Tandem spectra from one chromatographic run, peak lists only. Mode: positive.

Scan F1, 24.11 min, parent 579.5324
m/e, intensity
123.121, 16.2
125.108, 5.2
137.108, 20.9
139.113, 2.6
151.110, 12.0
179.216, 4.8
193.226, 3.3
221.231, 11.2
239.211, 100.0
249.240, 15.5
267.264, 75.3
295.308, 2.7
297.341, 4.0
301.124, 3.7
323.314, 3.1

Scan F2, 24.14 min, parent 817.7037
m/e, intensity
184.068, 100.0
185.072, 26.8
186.090, 9.3
799.760, 34.2

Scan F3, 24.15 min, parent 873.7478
m/e, intensity
96.087, 4.2
98.944, 4.5
124.999, 4.6
156.091, 4.3
184.073, 100.0
185.076, 11.4
186.077, 9.5
202.117, 5.4
226.224, 5.6
306.298, 4.9
309.278, 40.9
310.282, 23.7
335.772, 4.9
345.708, 5.2
359.163, 5.6
472.800, 4.5
496.290, 4.5
635.392, 11.1
690.537, 8.1

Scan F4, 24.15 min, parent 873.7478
m/e, intensity
184.121, 21.2
309.371, 61.5
519.040, 6.6
522.421, 5.9
589.495, 8.4
599.548, 12.3
600.485, 5.2
634.476, 16.3
635.505, 100.0
681.874, 4.9
690.695, 64.9
691.766, 5.4
705.581, 5.1
722.799, 8.0
751.699, 5.2
795.779, 4.8
813.625, 9.4
814.773, 45.7
815.663, 17.9
827.910, 5.8
837.827, 38.1
838.822, 25.5
839.828, 9.4
844.254, 11.3
845.262, 7.9
854.962, 26.7
855.838, 73.8
856.745, 38.2

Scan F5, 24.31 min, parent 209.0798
m/e, intensity
148.991, 100.0
167.000, 47.8
190.990, 80.0

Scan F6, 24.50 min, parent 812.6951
m/e, intensity
184.095, 4.5
627.540, 4.4
632.601, 22.7
650.598, 8.3
671.665, 3.1
752.585, 3.2
753.603, 4.8
794.665, 100.0
795.424, 2.5

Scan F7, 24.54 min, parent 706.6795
m/e, intensity
132.953, 7.3
180.849, 8.4
184.073, 48.8
186.088, 7.6
198.147, 7.9
262.253, 35.7
280.264, 25.5
294.278, 42.5
300.705, 9.5
308.295, 10.7
318.299, 11.1
327.079, 35.4
337.235, 38.9
348.353, 10.0
377.218, 7.7
420.993, 8.6
453.217, 67.2
454.220, 45.4
457.516, 8.4
482.905, 7.9
508.498, 7.6
544.707, 9.0
579.358, 81.8
580.363, 100.0
688.529, 18.5

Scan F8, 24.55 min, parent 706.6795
m/e, intensity
337.377, 7.1
436.396, 3.3
440.407, 7.9
453.239, 10.2
454.372, 16.6
468.452, 5.8
579.371, 43.5
580.384, 70.1
581.476, 4.6
630.697, 36.0
646.641, 11.8
647.765, 3.6
648.656, 50.5
649.312, 2.4
650.419, 2.5
652.597, 2.8
653.856, 2.1
658.567, 4.1
660.721, 2.1
670.766, 3.6
671.555, 3.0
687.975, 14.7
688.694, 100.0
689.623, 16.0
690.265, 3.6

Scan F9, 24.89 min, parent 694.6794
m/e, intensity
309.280, 11.9
311.358, 14.3
618.736, 21.5
634.627, 4.6
636.621, 36.4
637.343, 2.2
658.656, 12.4
659.713, 5.1
676.029, 8.1
676.681, 100.0
677.586, 18.1

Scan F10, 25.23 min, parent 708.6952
m/e, intensity
409.457, 3.1
411.414, 3.9
514.317, 2.4
528.848, 2.3
554.362, 2.7
582.491, 2.1
631.822, 2.4
632.715, 63.2
648.443, 2.1
650.654, 100.0
652.758, 3.1
654.783, 3.3
663.470, 4.4
672.959, 3.0
673.722, 3.2
690.730, 34.5
691.648, 8.1
708.704, 35.5

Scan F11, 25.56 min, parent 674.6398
m/e, intensity
656.616, 100.0

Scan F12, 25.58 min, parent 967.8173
m/e, intensity
648.580, 2.7
679.479, 3.4
683.600, 3.8
685.532, 100.0
686.395, 3.3
711.637, 11.7
713.529, 3.8
882.701, 2.2
907.762, 11.5
908.756, 3.0
909.623, 8.2
931.397, 4.5
948.888, 3.8
949.858, 7.7
950.660, 6.8

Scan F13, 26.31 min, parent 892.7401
m/e, intensity
293.240, 3.1
311.280, 5.2
315.216, 4.7
317.271, 14.4
318.269, 2.8
547.522, 100.0
549.507, 2.1
571.512, 3.2
573.529, 20.3
593.602, 2.9
595.522, 10.8
597.558, 7.6
598.521, 2.0
599.541, 2.8
611.520, 2.7
619.541, 6.0
621.526, 6.1
635.522, 7.7
636.515, 3.8
647.548, 14.1
857.781, 3.9
875.776, 44.2

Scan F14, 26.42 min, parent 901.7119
m/e, intensity
596.689, 2.1
597.735, 3.4
598.616, 5.1
599.582, 3.8
600.561, 6.9
617.626, 6.5
618.827, 18.9
619.810, 53.9
620.661, 91.2
621.590, 58.2
622.531, 100.0
623.477, 16.4

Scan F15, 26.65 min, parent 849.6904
m/e, intensity
547.457, 3.5
567.473, 4.3
569.445, 36.3
570.354, 2.3
573.482, 2.6
595.452, 27.1
596.402, 1.7
599.515, 1.3
621.494, 14.0
622.526, 0.9
623.500, 3.6
849.684, 100.0

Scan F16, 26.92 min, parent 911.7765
m/e, intensity
374.128, 85.4
396.433, 81.6
492.313, 76.4
584.207, 83.5
623.131, 79.9
631.064, 84.6
669.442, 100.0
670.924, 90.0
738.672, 75.5
770.912, 87.4
885.441, 83.5

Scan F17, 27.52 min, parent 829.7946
m/e, intensity
523.550, 48.5
524.474, 8.8
570.595, 100.0
571.385, 19.7
812.782, 6.4

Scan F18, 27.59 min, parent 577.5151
m/e, intensity
121.087, 2.5
123.099, 3.4
135.143, 6.8
137.121, 3.3
149.113, 4.5
151.131, 3.1
163.157, 3.1
165.175, 3.2
221.214, 2.0
237.258, 7.4
238.213, 6.2
239.212, 17.5
247.252, 10.1
263.230, 4.1
264.252, 4.4
265.275, 40.2
266.238, 8.9
311.310, 2.1
312.246, 2.0
313.265, 8.6
319.256, 4.6
320.284, 6.4
321.305, 8.2
339.306, 2.2
340.286, 2.9
502.526, 5.0
503.490, 5.0
577.508, 100.0

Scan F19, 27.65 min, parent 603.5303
m/e, intensity
135.133, 14.9
149.155, 13.9
151.181, 6.0
163.180, 10.4
175.181, 6.3
177.178, 6.8
245.250, 11.9
246.226, 11.1
247.246, 23.8
248.252, 6.1
263.245, 26.3
264.275, 26.0
265.251, 100.0
266.230, 25.6
319.315, 38.4
320.289, 44.2
321.285, 24.5
322.293, 7.8
337.267, 7.0
338.320, 8.0
339.309, 28.3
340.298, 16.7
510.498, 12.3
528.503, 35.7
529.486, 20.4
546.487, 41.1
547.483, 12.2
584.501, 12.0

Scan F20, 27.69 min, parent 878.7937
m/e, intensity
575.567, 10.4
576.573, 4.0
577.578, 21.4
578.599, 19.2
579.598, 18.4
580.605, 12.8
581.591, 7.9
597.547, 80.5
599.561, 69.5
601.562, 10.5
602.602, 5.4
603.599, 15.2
604.609, 21.2
605.619, 13.3
623.581, 100.0
625.574, 5.7
843.848, 3.9
861.868, 25.1

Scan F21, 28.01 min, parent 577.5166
m/e, intensity
121.063, 1.9
123.118, 2.8
135.078, 5.3
137.088, 3.1
139.106, 1.0
149.136, 2.8
151.148, 3.1
163.157, 1.9
165.164, 3.1
177.202, 1.3
179.222, 1.0
221.189, 1.9
239.190, 20.8
247.220, 9.3
265.241, 44.2
297.311, 1.1
313.271, 10.2
321.250, 8.2
503.449, 5.9
521.530, 1.0
577.511, 100.0

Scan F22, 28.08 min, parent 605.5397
m/e, intensity
135.144, 11.9
136.160, 4.9
149.166, 9.3
150.153, 4.5
151.181, 6.4
153.118, 2.7
163.190, 5.5
164.162, 2.4
165.164, 4.5
177.155, 2.6
191.176, 2.7
247.291, 23.2
248.263, 21.2
265.297, 100.0
266.247, 82.6
267.231, 8.2
321.309, 17.0
322.277, 18.6
323.284, 4.6
324.328, 3.0
339.313, 16.6
340.294, 20.3
341.277, 4.2
512.433, 4.6
529.496, 3.1
530.495, 26.2
531.420, 5.7
548.539, 7.1

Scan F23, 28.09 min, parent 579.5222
m/e, intensity
122.136, 2.7
123.167, 9.1
124.148, 3.6
125.165, 3.6
135.158, 14.7
136.141, 6.5
137.159, 10.0
138.170, 4.0
150.183, 4.3
151.191, 9.5
152.184, 3.9
163.184, 5.2
177.203, 3.0
221.237, 6.0
222.233, 4.9
239.227, 51.7
240.247, 41.4
247.250, 23.3
248.262, 22.3
265.288, 100.0
266.264, 93.0
267.227, 7.1
313.310, 15.0
314.265, 18.0
321.292, 13.8
322.289, 17.4
504.501, 19.3
522.486, 4.3

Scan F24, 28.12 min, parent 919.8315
m/e, intensity
577.636, 14.2
578.675, 14.4
581.580, 11.8
587.762, 18.1
599.685, 36.9
602.936, 10.4
603.586, 27.4
606.776, 12.3
613.474, 19.6
619.621, 10.7
621.092, 7.7
631.584, 8.4
637.658, 47.3
639.559, 29.2
655.782, 16.5
663.933, 16.5
667.562, 26.9
687.268, 22.6
693.938, 8.7
716.456, 21.2
753.629, 7.7
787.607, 9.5
845.875, 19.3
861.414, 10.6
876.477, 16.6
885.135, 8.8
901.929, 100.0
902.792, 21.4

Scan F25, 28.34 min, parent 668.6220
m/e, intensity
369.319, 49.3
370.320, 100.0
371.329, 87.9
650.633, 9.4
651.611, 13.3

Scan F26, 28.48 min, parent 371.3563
m/e, intensity
135.134, 40.4
147.164, 33.8
148.165, 30.4
149.148, 37.7
161.142, 45.7
163.210, 28.0
175.163, 28.2
176.168, 33.5
189.172, 31.3
190.175, 44.1
204.197, 47.0
215.188, 25.2
216.210, 47.6
220.223, 25.3
230.240, 32.9
234.258, 40.9
243.228, 42.2
244.241, 100.0
245.249, 39.2
248.217, 26.1
257.254, 26.0
258.311, 52.9
259.252, 45.3
260.235, 55.4
261.223, 26.1
274.276, 45.5
287.264, 24.8
288.294, 52.6

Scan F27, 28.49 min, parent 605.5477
m/e, intensity
135.115, 5.3
137.116, 3.6
149.133, 4.7
151.125, 4.2
163.159, 2.4
165.166, 3.9
177.170, 1.7
179.195, 1.5
239.221, 2.0
247.219, 15.0
248.258, 2.8
249.264, 3.8
265.256, 57.3
266.247, 12.1
267.222, 18.3
293.251, 4.8
321.269, 10.0
322.252, 2.7
323.251, 2.5
325.321, 1.8
339.326, 1.9
340.326, 2.2
341.286, 12.7
349.258, 1.6
530.515, 2.5
531.516, 6.6
549.525, 1.9
605.544, 100.0

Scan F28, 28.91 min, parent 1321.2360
m/e, intensity
338.237, 16.0
537.444, 5.3
553.645, 22.9
601.571, 12.6
651.639, 18.1
681.627, 13.6
970.955, 33.2
1029.680, 9.4
1034.950, 14.0
1039.121, 12.1
1044.849, 5.1
1248.431, 8.8
1261.279, 23.1
1262.395, 32.5
1263.929, 50.3
1265.187, 5.3
1267.170, 18.7
1267.981, 32.4
1269.005, 43.4
1269.784, 5.7
1271.061, 38.4
1275.169, 3.9
1277.193, 9.4
1280.025, 31.8
1291.202, 19.1
1302.354, 4.4
1303.385, 100.0
1312.195, 27.1

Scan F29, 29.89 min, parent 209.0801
m/e, intensity
149.031, 100.0
167.026, 51.1
191.019, 80.3

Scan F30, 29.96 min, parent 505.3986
m/e, intensity
145.027, 6.3
252.870, 19.6
266.245, 6.8
269.145, 10.1
320.279, 6.2
349.208, 9.0
357.201, 10.1
379.221, 6.0
385.371, 7.4
387.063, 12.8
417.326, 9.4
420.690, 7.2
423.235, 9.5
424.023, 11.8
429.274, 5.7
445.123, 44.2
446.464, 26.0
447.341, 21.4
449.302, 6.8
462.383, 7.3
467.125, 7.6
469.332, 14.4
487.296, 100.0
488.256, 28.8
489.164, 5.8
496.826, 40.9
497.460, 10.1
505.395, 84.3

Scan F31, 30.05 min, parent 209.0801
m/e, intensity
148.981, 100.0
167.002, 53.9
182.326, 2.0
190.971, 85.9

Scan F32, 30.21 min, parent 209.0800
m/e, intensity
148.978, 100.0
167.000, 49.3
190.956, 73.0

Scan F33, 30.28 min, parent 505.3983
m/e, intensity
227.006, 11.4
253.091, 19.5
281.052, 13.2
311.154, 9.8
329.309, 21.2
384.973, 9.0
387.130, 31.5
387.871, 8.9
388.993, 19.1
405.458, 9.9
419.342, 12.1
420.160, 9.6
423.133, 23.7
429.302, 9.1
431.368, 10.6
445.348, 54.6
446.198, 21.0
447.105, 48.1
447.910, 15.1
459.528, 9.5
460.451, 9.8
463.174, 18.1
469.280, 23.1
469.931, 11.6
486.776, 22.5
487.461, 100.0
488.448, 27.9
497.184, 35.0

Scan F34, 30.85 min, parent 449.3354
m/e, intensity
100.116, 8.9
141.143, 48.1
142.080, 26.9
289.247, 23.7
290.241, 48.1
291.199, 52.1
292.059, 7.3
293.100, 26.0
294.123, 5.9
308.243, 10.7
309.235, 19.6
319.044, 5.3
337.371, 7.8
349.041, 9.2
361.291, 5.8
367.116, 11.5
389.162, 19.5
390.065, 10.0
391.224, 13.4
393.091, 35.1
394.015, 7.8
403.437, 5.6
412.725, 5.7
413.327, 5.5
431.320, 27.1
432.244, 8.9
433.138, 13.1
449.332, 100.0

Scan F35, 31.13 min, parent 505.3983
m/e, intensity
233.029, 7.3
253.070, 12.2
267.010, 5.8
268.719, 5.0
329.245, 12.0
365.074, 4.9
373.334, 5.9
375.342, 5.5
387.219, 6.3
389.128, 7.6
392.906, 7.4
417.278, 7.0
420.111, 9.0
423.036, 19.0
424.069, 4.8
431.414, 13.2
445.128, 33.3
445.927, 16.2
447.058, 35.2
448.016, 6.0
449.328, 5.1
461.195, 8.9
463.344, 9.2
469.321, 8.1
487.454, 71.9
488.223, 23.8
497.076, 44.6
505.402, 100.0

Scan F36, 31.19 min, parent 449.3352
m/e, intensity
85.109, 39.1
86.003, 8.8
99.073, 27.3
141.091, 100.0
142.107, 84.2
285.037, 9.5
289.135, 41.4
290.205, 76.0
291.178, 85.7
292.082, 10.1
293.044, 37.2
308.248, 34.7
309.322, 28.1
319.133, 10.1
331.073, 9.6
332.991, 12.4
337.209, 9.7
349.305, 14.8
364.206, 9.3
364.982, 12.7
367.070, 17.2
389.220, 37.3
390.160, 18.0
391.120, 37.2
392.077, 26.6
393.122, 42.4
394.153, 14.2
431.349, 77.3

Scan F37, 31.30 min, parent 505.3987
m/e, intensity
199.018, 9.5
244.873, 12.9
266.245, 10.5
282.731, 11.8
313.251, 10.7
364.917, 23.7
386.739, 28.7
388.991, 27.6
390.044, 12.3
399.294, 10.4
417.210, 21.6
422.952, 28.8
423.802, 16.9
431.273, 28.0
444.684, 11.7
445.348, 50.4
446.183, 24.3
447.114, 79.9
447.936, 11.9
460.334, 14.3
462.110, 9.4
463.216, 15.5
469.160, 14.4
486.338, 10.6
487.450, 100.0
488.322, 48.4
496.754, 54.6
498.867, 9.8

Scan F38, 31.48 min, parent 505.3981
m/e, intensity
174.208, 9.4
253.085, 17.4
329.111, 14.9
330.901, 18.4
341.080, 13.1
345.348, 9.2
364.972, 17.1
383.386, 13.2
385.199, 16.6
387.158, 23.3
411.262, 11.4
417.277, 12.9
423.053, 22.3
424.066, 11.3
431.141, 23.3
445.053, 41.3
445.855, 14.4
447.103, 55.1
447.885, 16.6
449.266, 10.0
459.102, 10.8
463.440, 17.1
469.099, 25.3
485.867, 9.6
486.772, 11.2
487.465, 100.0
488.458, 31.4
497.112, 95.2

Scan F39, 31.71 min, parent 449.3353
m/e, intensity
85.074, 34.9
141.146, 96.1
143.140, 19.1
149.111, 10.1
150.135, 11.3
289.118, 40.7
290.257, 63.4
291.183, 100.0
292.950, 30.0
308.122, 34.3
309.161, 35.3
311.246, 11.9
333.078, 13.9
352.984, 10.1
364.070, 15.5
367.191, 19.8
372.883, 20.4
381.107, 10.3
389.215, 37.0
390.247, 42.1
391.112, 25.7
392.150, 21.6
393.156, 37.3
394.101, 16.7
408.227, 12.1
431.354, 56.9
432.290, 36.4
433.134, 16.6

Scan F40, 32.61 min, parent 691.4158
m/e, intensity
133.085, 3.3
221.926, 2.4
240.944, 2.3
301.140, 5.5
303.909, 2.1
307.934, 2.1
326.024, 2.1
413.266, 13.9
673.498, 100.0
674.216, 2.7

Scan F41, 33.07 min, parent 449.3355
m/e, intensity
85.090, 32.0
141.132, 83.6
142.180, 69.4
143.163, 18.0
288.144, 14.1
289.178, 41.9
290.109, 100.0
291.240, 91.8
292.009, 16.5
293.023, 40.1
308.197, 47.4
309.214, 35.7
333.100, 13.6
349.182, 10.9
351.283, 12.2
361.311, 11.8
366.940, 18.0
372.996, 13.3
389.181, 32.2
389.976, 22.1
390.887, 30.5
391.916, 15.1
393.132, 40.7
394.083, 13.8
413.765, 12.8
431.264, 79.8
432.008, 12.7
433.403, 10.5

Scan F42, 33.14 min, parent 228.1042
m/e, intensity
140.121, 2.1
167.983, 26.2
169.036, 2.7
169.970, 80.2
175.179, 5.0
186.031, 18.0
187.028, 100.0
187.972, 10.6
191.787, 2.6
193.148, 8.6
210.201, 13.5
211.070, 31.4
213.095, 6.3
225.955, 5.4

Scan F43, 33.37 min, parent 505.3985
m/e, intensity
174.050, 10.7
253.132, 8.3
257.251, 13.3
269.161, 9.8
321.145, 9.5
329.327, 21.0
335.090, 11.2
349.375, 10.5
364.802, 11.8
373.052, 9.2
375.193, 14.1
386.821, 19.7
388.973, 33.4
401.054, 10.0
417.261, 15.3
419.978, 18.3
423.026, 37.7
430.108, 9.5
437.099, 8.6
445.248, 76.9
446.023, 19.1
447.215, 61.8
448.020, 25.7
463.788, 8.8
469.479, 24.3
487.419, 100.0
488.329, 37.9
496.873, 66.0

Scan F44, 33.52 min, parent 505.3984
m/e, intensity
223.085, 8.1
266.300, 8.7
282.864, 12.1
329.201, 20.3
340.809, 7.9
343.174, 11.8
362.848, 10.7
364.945, 13.5
383.273, 9.5
387.067, 16.0
388.988, 11.9
390.114, 9.4
393.159, 9.4
420.094, 13.6
420.765, 12.1
423.043, 29.3
424.049, 11.1
431.113, 15.4
445.369, 23.8
446.518, 20.4
447.122, 61.5
461.303, 8.3
461.936, 7.8
462.960, 16.2
469.370, 22.3
487.224, 100.0
488.251, 40.0
496.843, 45.9

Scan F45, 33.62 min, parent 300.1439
m/e, intensity
172.144, 15.9
202.110, 16.6
241.793, 100.0
256.243, 12.3
263.985, 12.7

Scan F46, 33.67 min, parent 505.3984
m/e, intensity
174.122, 19.5
267.075, 11.6
291.301, 12.0
329.184, 36.5
340.923, 16.4
355.223, 16.3
379.084, 13.0
385.308, 12.3
386.475, 14.8
387.107, 25.7
388.277, 11.5
389.067, 20.5
417.428, 27.8
423.078, 51.2
431.401, 14.5
437.027, 12.8
443.240, 13.2
445.387, 81.2
446.488, 13.8
447.110, 77.8
448.174, 29.3
459.471, 12.7
461.446, 16.1
469.040, 20.1
486.495, 20.5
487.464, 100.0
488.455, 35.1
497.144, 31.2

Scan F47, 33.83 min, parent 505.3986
m/e, intensity
174.143, 9.5
269.192, 8.0
283.155, 8.6
329.234, 26.3
340.982, 14.5
362.294, 13.1
363.384, 7.8
365.077, 11.5
387.082, 26.6
388.992, 20.6
393.133, 8.7
419.951, 13.8
422.662, 19.6
423.857, 19.6
429.098, 10.5
430.983, 8.1
445.108, 52.4
446.048, 21.9
447.165, 55.1
448.195, 14.9
463.115, 12.6
469.219, 23.1
470.135, 8.3
478.471, 9.2
486.419, 24.9
487.411, 100.0
488.323, 39.6
497.100, 36.6

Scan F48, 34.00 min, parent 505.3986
m/e, intensity
149.080, 5.1
281.104, 6.2
283.206, 6.4
299.223, 6.1
313.284, 7.0
361.105, 6.0
379.208, 5.8
385.344, 6.5
387.017, 20.6
389.080, 12.8
421.037, 5.9
423.093, 15.8
431.678, 5.1
434.063, 5.8
437.246, 13.5
445.183, 46.1
446.493, 25.8
447.268, 29.3
447.987, 10.3
449.031, 5.4
459.717, 10.1
469.259, 11.5
487.349, 90.2
488.356, 20.2
489.367, 8.5
496.819, 25.1
497.498, 8.6
505.400, 100.0

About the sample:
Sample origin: Homo sapiens
MS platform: LTQ Velos ETD
Material: blood plasma
Method: LC-MS/MS lipidomics positive mode
Clinical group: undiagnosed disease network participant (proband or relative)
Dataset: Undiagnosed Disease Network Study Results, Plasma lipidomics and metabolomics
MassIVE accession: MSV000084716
